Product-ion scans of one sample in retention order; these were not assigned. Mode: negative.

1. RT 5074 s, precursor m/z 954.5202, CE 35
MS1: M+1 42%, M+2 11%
strong (>30%): 658.430 792.091 825.461 866.549 892.823 894.533 924.552 932.211 935.880 936.562

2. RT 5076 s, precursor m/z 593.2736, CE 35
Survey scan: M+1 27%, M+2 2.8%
strong (>30%): 241.002 277.335 315.111 413.280
weak (<5%): 337.260 431.267 477.347

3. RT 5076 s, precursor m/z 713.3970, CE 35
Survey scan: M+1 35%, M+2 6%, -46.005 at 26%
strong (>30%): 667.240
medium (5-30%): 397.205 694.490
weak (<5%): 669.317

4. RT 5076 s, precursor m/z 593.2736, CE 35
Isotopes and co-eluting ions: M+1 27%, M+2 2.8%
strong (>30%): 241.021 277.238 315.141 413.255
medium (5-30%): 278.338 414.340
weak (<5%): 223.138 316.180 333.259 575.480

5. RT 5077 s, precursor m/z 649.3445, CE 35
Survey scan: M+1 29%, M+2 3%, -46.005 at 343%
strong (>30%): 603.306
medium (5-30%): 305.255 477.023 549.463 581.388 586.648 589.525 605.558 619.668 631.705

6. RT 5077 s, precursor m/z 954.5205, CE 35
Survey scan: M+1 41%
strong (>30%): 362.177 628.386 914.367 923.037 936.278 937.129
medium (5-30%): 339.008 866.524 894.388 910.338

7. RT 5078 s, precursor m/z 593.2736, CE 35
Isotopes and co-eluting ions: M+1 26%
strong (>30%): 240.987 277.306 315.098 413.349
medium (5-30%): 477.389
weak (<5%): 223.035

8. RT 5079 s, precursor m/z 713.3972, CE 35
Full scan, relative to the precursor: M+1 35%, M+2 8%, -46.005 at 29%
strong (>30%): 667.235
medium (5-30%): 397.202
weak (<5%): 668.372

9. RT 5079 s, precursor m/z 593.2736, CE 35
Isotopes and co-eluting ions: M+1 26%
strong (>30%): 241.021 277.253 315.142 413.239
medium (5-30%): 222.961 278.284 414.326
weak (<5%): 316.011 337.156

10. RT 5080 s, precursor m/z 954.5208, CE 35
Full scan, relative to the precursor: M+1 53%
strong (>30%): 892.108 918.359 936.364
medium (5-30%): 329.167 633.235 692.825 737.989 908.588 929.937 939.205

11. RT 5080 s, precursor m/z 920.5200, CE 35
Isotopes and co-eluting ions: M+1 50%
strong (>30%): 293.187 771.477 815.144 842.443 874.109 875.436 901.545
medium (5-30%): 603.140 610.031 755.757

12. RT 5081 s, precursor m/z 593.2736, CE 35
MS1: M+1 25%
strong (>30%): 241.044 277.256 315.086 413.314
medium (5-30%): 255.291 278.294 316.195 414.306
weak (<5%): 223.148 337.186

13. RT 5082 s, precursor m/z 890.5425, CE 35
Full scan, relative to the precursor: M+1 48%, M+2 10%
strong (>30%): 293.189 294.260 449.546 741.580 742.573 831.027 831.704 845.309 847.494 873.501

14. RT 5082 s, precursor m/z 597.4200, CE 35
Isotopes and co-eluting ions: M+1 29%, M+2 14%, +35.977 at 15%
strong (>30%): 285.282 427.254
medium (5-30%): 482.465 536.612 537.482 550.959 552.783 561.192 579.331
weak (<5%): 441.421

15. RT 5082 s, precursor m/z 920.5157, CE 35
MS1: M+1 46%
strong (>30%): 771.482 876.688 901.456 902.414
medium (5-30%): 347.141 626.517 649.531 817.612 898.769 903.485

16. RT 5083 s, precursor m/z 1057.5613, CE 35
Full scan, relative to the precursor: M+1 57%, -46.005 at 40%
strong (>30%): 997.620 1038.679 1039.736
medium (5-30%): 697.569 971.350 998.771 1013.593 1016.175 1021.903 1037.623

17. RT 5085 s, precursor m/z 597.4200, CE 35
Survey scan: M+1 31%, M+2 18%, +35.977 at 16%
strong (>30%): 285.246 427.388 537.389
medium (5-30%): 426.783 441.271 475.691 493.441 561.450 566.516 579.439

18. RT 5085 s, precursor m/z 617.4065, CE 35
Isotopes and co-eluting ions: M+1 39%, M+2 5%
strong (>30%): 573.380 598.743 599.421
medium (5-30%): 341.176 537.365 557.154 571.139 572.593 579.281 600.409

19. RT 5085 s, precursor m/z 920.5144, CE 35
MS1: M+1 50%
strong (>30%): 753.347 832.604 846.469 856.458 858.375 874.197 876.671 902.645
medium (5-30%): 446.524 860.417

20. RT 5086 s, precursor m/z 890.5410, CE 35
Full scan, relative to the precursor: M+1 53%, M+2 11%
strong (>30%): 742.295 827.312 830.986 831.597 845.694 873.597
medium (5-30%): 293.354 612.640 813.666 845.083

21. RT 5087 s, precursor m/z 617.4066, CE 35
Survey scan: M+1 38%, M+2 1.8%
strong (>30%): 439.504 599.451
medium (5-30%): 441.523 461.695 495.530 525.289 537.366 557.311 572.469 579.074

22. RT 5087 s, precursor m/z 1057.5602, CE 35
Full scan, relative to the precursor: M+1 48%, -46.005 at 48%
strong (>30%): 1038.579 1039.594
medium (5-30%): 997.647 1020.607
weak (<5%): 817.763 852.525 865.639 891.684 956.657 994.816

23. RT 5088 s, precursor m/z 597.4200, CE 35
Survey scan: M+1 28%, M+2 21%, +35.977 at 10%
strong (>30%): 427.295 537.243
medium (5-30%): 562.309 579.453
weak (<5%): 241.254 468.786 550.628 551.400 553.109 569.420

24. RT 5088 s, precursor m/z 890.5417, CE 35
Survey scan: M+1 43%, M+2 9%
strong (>30%): 293.331 742.520 743.428 795.381 827.663 831.465 845.204 873.227
medium (5-30%): 741.684 847.677

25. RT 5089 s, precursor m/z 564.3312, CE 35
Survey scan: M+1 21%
strong (>30%): 504.355

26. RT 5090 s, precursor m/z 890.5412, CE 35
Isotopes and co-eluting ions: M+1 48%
strong (>30%): 741.477 830.492
medium (5-30%): 293.210 295.151 518.393 767.332 812.309 826.591 831.556 872.497

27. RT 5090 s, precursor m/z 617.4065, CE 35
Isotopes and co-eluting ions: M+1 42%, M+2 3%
strong (>30%): 599.453
medium (5-30%): 341.248 483.671 495.687 525.294 537.486 555.323 572.502 581.432 587.478

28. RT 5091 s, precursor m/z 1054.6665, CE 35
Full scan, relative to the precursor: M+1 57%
strong (>30%): 1036.729
medium (5-30%): 696.511 1018.702 1036.048
weak (<5%): 794.467 852.488

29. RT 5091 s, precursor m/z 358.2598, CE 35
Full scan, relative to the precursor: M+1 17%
strong (>30%): 328.284 340.298
medium (5-30%): 115.991 145.973 271.240 323.204 339.286 342.415
weak (<5%): 104.001 310.190

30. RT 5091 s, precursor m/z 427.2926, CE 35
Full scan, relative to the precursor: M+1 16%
strong (>30%): 285.246
medium (5-30%): 409.346

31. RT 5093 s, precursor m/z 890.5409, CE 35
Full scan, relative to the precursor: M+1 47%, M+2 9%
strong (>30%): 741.661 830.438
medium (5-30%): 293.345 445.293 741.055 794.571 812.442 826.557 831.499 843.612

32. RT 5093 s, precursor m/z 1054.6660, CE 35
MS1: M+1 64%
strong (>30%): 1036.648
medium (5-30%): 1018.593
weak (<5%): 696.554 794.553

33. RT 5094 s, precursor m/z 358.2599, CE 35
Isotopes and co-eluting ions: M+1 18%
strong (>30%): 328.369
medium (5-30%): 116.047 145.926 298.156 340.366
weak (<5%): 127.937 286.289 296.209 324.196 341.183

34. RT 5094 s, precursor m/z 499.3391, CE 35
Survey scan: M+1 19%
strong (>30%): 241.119 283.130 463.360 481.503
medium (5-30%): 169.936 223.151 368.340 455.485 480.823
weak (<5%): 257.297

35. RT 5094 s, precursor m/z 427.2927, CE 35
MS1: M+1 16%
strong (>30%): 285.252
medium (5-30%): 409.402

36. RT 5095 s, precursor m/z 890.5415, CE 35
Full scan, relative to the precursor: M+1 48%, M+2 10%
strong (>30%): 293.234 741.432 826.635 830.537 872.290
medium (5-30%): 500.381 773.473 812.498 844.242 844.919

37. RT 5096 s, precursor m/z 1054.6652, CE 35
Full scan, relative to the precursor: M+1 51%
strong (>30%): 1036.791
medium (5-30%): 696.509 1018.529 1036.024
weak (<5%): 452.379 794.516 852.518

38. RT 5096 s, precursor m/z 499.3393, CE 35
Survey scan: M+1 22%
strong (>30%): 241.163 283.190 481.322
medium (5-30%): 223.201 257.148 368.349 455.540 463.317
weak (<5%): 197.206

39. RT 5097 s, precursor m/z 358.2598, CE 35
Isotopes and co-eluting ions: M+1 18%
strong (>30%): 328.289
medium (5-30%): 115.906 146.035 271.289 278.247 339.294 340.382
weak (<5%): 103.956 314.059 341.296

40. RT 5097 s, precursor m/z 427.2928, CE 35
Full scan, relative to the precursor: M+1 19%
strong (>30%): 285.306
medium (5-30%): 409.313

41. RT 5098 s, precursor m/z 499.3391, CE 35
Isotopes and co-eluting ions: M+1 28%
strong (>30%): 241.221 283.242 481.457
medium (5-30%): 223.195 368.316 455.342 463.255 480.743
weak (<5%): 257.199

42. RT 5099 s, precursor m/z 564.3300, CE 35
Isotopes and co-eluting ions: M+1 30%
strong (>30%): 504.394

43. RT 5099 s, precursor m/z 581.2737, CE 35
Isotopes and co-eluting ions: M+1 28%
strong (>30%): 240.968 265.245 315.120 401.352
medium (5-30%): 255.859 300.351 341.117 342.156 521.477 536.344

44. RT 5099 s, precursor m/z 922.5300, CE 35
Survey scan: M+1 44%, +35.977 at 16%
strong (>30%): 817.646 862.585 886.920 904.606
medium (5-30%): 521.597 594.591 608.579 701.546 761.604 833.866

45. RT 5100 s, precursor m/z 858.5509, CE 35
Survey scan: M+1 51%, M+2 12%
strong (>30%): 798.529
medium (5-30%): 814.592
weak (<5%): 727.487 780.243 797.916 813.896 840.748

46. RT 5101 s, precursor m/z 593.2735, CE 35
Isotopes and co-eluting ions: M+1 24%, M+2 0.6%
strong (>30%): 241.082 277.316 315.200 413.327
medium (5-30%): 549.432
weak (<5%): 223.140 255.174 333.260 575.478

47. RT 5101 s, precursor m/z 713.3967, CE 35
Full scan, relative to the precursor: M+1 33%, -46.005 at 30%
strong (>30%): 667.249
medium (5-30%): 397.181
weak (<5%): 415.077

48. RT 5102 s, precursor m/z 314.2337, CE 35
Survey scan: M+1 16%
strong (>30%): 284.267
medium (5-30%): 240.186 252.285 266.333
weak (<5%): 295.331

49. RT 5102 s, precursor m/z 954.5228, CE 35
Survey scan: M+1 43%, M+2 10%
strong (>30%): 548.444 893.804 936.205 938.261
medium (5-30%): 463.277 541.280 780.280 853.230 882.307 923.657

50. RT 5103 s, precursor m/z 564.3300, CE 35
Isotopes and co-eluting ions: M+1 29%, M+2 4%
strong (>30%): 504.334

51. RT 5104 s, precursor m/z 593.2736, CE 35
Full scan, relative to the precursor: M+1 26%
strong (>30%): 241.057 315.146 413.326
medium (5-30%): 223.071
weak (<5%): 333.310 431.499 548.242 557.357 574.218 575.466

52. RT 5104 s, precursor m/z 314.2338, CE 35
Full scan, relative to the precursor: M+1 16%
strong (>30%): 284.227
medium (5-30%): 240.290 252.268
weak (<5%): 295.302

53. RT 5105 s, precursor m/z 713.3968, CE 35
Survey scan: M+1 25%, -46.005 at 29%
strong (>30%): 667.279
medium (5-30%): 397.183 695.300
weak (<5%): 669.659

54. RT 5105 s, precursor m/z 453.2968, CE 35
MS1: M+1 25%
strong (>30%): 255.263 366.310 423.308
medium (5-30%): 256.249 393.413 407.331
weak (<5%): 435.379

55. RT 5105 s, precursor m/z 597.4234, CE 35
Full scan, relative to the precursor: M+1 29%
strong (>30%): 427.323 428.358 568.533
medium (5-30%): 285.239 286.180 441.413 538.474 554.630 579.438 580.499

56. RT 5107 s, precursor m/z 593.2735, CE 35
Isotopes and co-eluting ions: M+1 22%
strong (>30%): 277.241 315.099 413.364
medium (5-30%): 241.098 341.325 383.394 456.489 547.544 552.696
weak (<5%): 501.160

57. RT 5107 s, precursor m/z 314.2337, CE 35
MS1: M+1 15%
strong (>30%): 284.243
medium (5-30%): 240.223 252.216
weak (<5%): 295.273

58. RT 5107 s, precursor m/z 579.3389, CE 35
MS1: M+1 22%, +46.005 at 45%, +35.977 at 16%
strong (>30%): 323.156 341.165
medium (5-30%): 255.291 269.253
weak (<5%): 297.270 535.543

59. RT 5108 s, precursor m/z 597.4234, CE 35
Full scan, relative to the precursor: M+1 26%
strong (>30%): 427.250 428.297 568.552 580.543
medium (5-30%): 285.248 441.256 481.360 538.297 554.081 579.260

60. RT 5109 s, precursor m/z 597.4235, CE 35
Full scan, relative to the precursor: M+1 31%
strong (>30%): 285.313 427.323
medium (5-30%): 441.311 536.229 537.366 579.474
weak (<5%): 409.504

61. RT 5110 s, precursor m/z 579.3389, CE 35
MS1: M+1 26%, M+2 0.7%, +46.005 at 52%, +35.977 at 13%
strong (>30%): 341.146
medium (5-30%): 269.255 297.096 323.109
weak (<5%): 178.994

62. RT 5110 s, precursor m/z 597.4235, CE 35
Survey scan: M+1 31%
strong (>30%): 427.261 428.257 568.506
medium (5-30%): 382.376 441.329 442.342 538.438 553.775 579.628 580.544

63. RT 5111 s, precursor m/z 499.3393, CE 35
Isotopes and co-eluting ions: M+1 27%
strong (>30%): 283.100 481.358 482.332
medium (5-30%): 223.098 241.141 257.217 284.210 368.256 463.336 464.460

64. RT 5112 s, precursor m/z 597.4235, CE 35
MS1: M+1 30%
strong (>30%): 285.248 427.243
medium (5-30%): 299.302 441.238 536.374 537.457
weak (<5%): 409.476

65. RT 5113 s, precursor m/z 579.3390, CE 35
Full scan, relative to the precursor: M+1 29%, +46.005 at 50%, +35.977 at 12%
strong (>30%): 323.085 341.141
weak (<5%): 297.178

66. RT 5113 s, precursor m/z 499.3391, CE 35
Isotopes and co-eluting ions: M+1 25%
strong (>30%): 283.117 481.340 482.343
medium (5-30%): 223.088 224.145 241.120 284.135 368.241 463.351 464.404

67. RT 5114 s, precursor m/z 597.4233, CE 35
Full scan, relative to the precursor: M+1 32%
strong (>30%): 285.258 427.328
medium (5-30%): 299.375 426.725 441.242 536.323
weak (<5%): 410.401 537.447

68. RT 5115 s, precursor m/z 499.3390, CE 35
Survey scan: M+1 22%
strong (>30%): 283.146 284.127 481.378 482.409
medium (5-30%): 223.104 241.237 368.280 369.348 463.297 464.358

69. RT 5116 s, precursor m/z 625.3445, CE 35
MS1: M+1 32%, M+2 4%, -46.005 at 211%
strong (>30%): 579.291
weak (<5%): 607.419

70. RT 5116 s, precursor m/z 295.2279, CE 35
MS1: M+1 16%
strong (>30%): 237.175 277.232

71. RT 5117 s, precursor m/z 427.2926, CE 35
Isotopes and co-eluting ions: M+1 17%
strong (>30%): 285.242
medium (5-30%): 409.391

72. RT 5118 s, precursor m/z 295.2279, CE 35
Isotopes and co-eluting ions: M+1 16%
strong (>30%): 237.204 277.252

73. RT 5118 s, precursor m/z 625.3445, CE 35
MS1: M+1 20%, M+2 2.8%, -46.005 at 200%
strong (>30%): 579.297
medium (5-30%): 580.430
weak (<5%): 607.512

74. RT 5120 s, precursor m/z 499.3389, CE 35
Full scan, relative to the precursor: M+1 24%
strong (>30%): 283.152 481.363
medium (5-30%): 223.162 241.228 257.316 368.273 463.375

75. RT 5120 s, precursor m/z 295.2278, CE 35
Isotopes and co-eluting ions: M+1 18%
strong (>30%): 237.181 277.276

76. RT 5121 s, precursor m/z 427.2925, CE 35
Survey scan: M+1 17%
strong (>30%): 285.214
medium (5-30%): 409.372

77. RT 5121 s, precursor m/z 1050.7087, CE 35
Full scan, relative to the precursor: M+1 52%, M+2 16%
strong (>30%): 1032.551
medium (5-30%): 452.499 469.525 597.312 812.469 846.981 879.914 933.948 1006.622 1031.576

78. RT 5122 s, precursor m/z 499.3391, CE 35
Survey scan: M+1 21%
strong (>30%): 241.241 283.158 481.330
medium (5-30%): 223.091 257.279 368.288 463.333 480.577

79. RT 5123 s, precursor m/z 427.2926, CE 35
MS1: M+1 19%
strong (>30%): 285.248
medium (5-30%): 409.321

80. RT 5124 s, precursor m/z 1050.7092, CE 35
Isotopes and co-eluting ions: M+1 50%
strong (>30%): 452.356 879.915 1032.908
medium (5-30%): 597.472 775.665 814.508 912.643 1006.478 1014.730 1018.607

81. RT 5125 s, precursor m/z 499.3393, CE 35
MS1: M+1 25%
strong (>30%): 283.152 481.279
medium (5-30%): 223.185 241.114 257.292 368.356 463.330

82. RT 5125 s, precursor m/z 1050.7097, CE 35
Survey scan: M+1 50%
strong (>30%): 427.292 452.415 880.007 1032.129 1032.784
medium (5-30%): 708.690 794.547 890.410 908.704 1006.717

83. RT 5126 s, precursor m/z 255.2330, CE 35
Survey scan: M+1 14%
strong (>30%): 211.186 237.275
medium (5-30%): 193.182 239.060
weak (<5%): 152.999 226.031

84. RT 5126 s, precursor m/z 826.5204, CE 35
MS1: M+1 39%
strong (>30%): 711.587 808.518
medium (5-30%): 339.334 452.299 457.229 710.582
weak (<5%): 453.556 495.425 566.528 693.746

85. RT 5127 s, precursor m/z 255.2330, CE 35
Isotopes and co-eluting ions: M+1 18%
strong (>30%): 237.245
medium (5-30%): 183.128 211.232 221.059 235.000
weak (<5%): 146.993 207.027 213.225 226.156

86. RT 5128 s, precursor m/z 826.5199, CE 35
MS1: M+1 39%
strong (>30%): 710.547 711.568 808.454
medium (5-30%): 339.273 452.364 495.435 693.571
weak (<5%): 453.378 513.448

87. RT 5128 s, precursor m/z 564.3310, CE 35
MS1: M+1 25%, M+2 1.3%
strong (>30%): 504.339

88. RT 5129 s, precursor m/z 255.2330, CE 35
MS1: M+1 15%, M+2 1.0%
strong (>30%): 211.194 237.198
medium (5-30%): 183.877
weak (<5%): 97.076 130.098 139.150 181.200 196.982

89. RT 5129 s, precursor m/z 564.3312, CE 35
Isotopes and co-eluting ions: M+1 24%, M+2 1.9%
strong (>30%): 504.331

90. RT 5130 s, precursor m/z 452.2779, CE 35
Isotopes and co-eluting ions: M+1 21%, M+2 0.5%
strong (>30%): 255.308 256.239
medium (5-30%): 257.251

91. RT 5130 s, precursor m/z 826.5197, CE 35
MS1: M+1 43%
strong (>30%): 711.541 808.457
medium (5-30%): 339.260 452.330 693.541 710.583
weak (<5%): 453.351 495.408

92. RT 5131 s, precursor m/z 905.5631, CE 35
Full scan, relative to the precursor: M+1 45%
strong (>30%): 452.190 453.192 454.365 847.958
medium (5-30%): 283.319 625.462 777.405 844.977 871.515 889.603

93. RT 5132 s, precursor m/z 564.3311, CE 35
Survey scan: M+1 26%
strong (>30%): 504.326

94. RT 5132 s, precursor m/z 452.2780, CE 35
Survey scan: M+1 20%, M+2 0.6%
strong (>30%): 255.297 256.263
medium (5-30%): 257.264

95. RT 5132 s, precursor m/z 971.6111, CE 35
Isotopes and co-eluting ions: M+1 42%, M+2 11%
strong (>30%): 452.348

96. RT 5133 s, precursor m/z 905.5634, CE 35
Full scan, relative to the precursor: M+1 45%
strong (>30%): 453.403 454.669 465.454 644.218 668.714 712.032 791.420 833.869 845.138 847.557

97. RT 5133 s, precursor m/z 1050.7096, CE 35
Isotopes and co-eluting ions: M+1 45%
strong (>30%): 881.415 1021.735 1033.478
medium (5-30%): 452.653 684.599 777.377 895.462 1015.640 1032.359 1034.727

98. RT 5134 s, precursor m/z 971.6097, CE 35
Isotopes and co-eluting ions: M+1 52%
strong (>30%): 452.277

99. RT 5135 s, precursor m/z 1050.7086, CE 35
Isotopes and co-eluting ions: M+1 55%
strong (>30%): 1007.590 1015.625 1032.844 1033.735
medium (5-30%): 428.452 453.275 813.452 859.697 1019.702 1021.267

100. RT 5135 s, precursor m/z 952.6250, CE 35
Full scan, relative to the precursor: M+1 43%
strong (>30%): 452.254 499.434
medium (5-30%): 922.721
weak (<5%): 283.244 480.276

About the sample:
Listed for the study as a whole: food metagenome, blank sample
Acquired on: LTQ-FT (Thermo Fisher Scientific)
Sample: organism: food metagenome; food: Natto
Data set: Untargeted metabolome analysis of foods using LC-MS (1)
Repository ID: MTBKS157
